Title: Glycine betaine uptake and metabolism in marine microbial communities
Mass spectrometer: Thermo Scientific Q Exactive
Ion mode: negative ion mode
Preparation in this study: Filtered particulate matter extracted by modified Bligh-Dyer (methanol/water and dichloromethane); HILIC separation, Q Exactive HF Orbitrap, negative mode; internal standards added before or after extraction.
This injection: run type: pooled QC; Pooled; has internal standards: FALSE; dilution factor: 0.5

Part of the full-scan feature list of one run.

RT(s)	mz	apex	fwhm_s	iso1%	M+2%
494	61.0049	2.8e5	18	-	-
494	102.0550	1.5e5	11	-	-
495	132.8667	2.6e5	6	-	-
496	60.8695	6.2e5	4	-	-
496	87.0077	1.1e5	12	-	-
497	119.9459	1.3e5	14	-	-
497	61.0172	5.5e5	16	-	-
497	346.8723	2.2e5	9	-	-
498	123.9011	3.4e5	15	-	-
498	173.8281	1.8e5	23	-	-
498	63.9995	1.4e5	7	-	-
499	74.9927	4.1e5	61	-	-
500	61.0037	2.3e5	17	-	-
500	114.0186	1.8e5	22	-	-
501	171.8309	5.1e5	18	-	-
501	60.9796	2.0e5	35	-	-
501	150.0665	1.7e5	6	-	-
501	122.0347	1.4e5	10	-	-
501	125.8989	1.4e5	18	-	-
503	60.8695	5.9e5	11	-	-
503	61.0359	3.0e5	24	-	-
503	87.0190	8.9e4	18	-	-
503	168.8354	8.3e4	6	-	-
504	159.9047	2.9e5	20	-	-
504	184.9267	2.5e5	13	-	-
504	92.0495	1.4e5	30	-	-
504	146.0240	9.4e4	5	-	-
504	95.9790	9.2e4	15	-	-
505	256.2365	1.7e5	30	-	-
505	227.9817	1.6e5	5	-	-
506	61.0174	5.3e5	6	-	-
506	348.8702	1.1e5	8	-	-
506	187.0971	7.2e4	5	-	-
507	132.8992	1.6e5	13	-	-
508	182.9296	4.5e5	13	-	-
508	150.8858	1.5e5	31	-	-
508	129.0911	1.5e5	20	-	-
508	170.8326	1.3e5	15	-	-
509	137.8909	1.4e5	27	-	-
509	210.9314	1.2e5	29	-	-
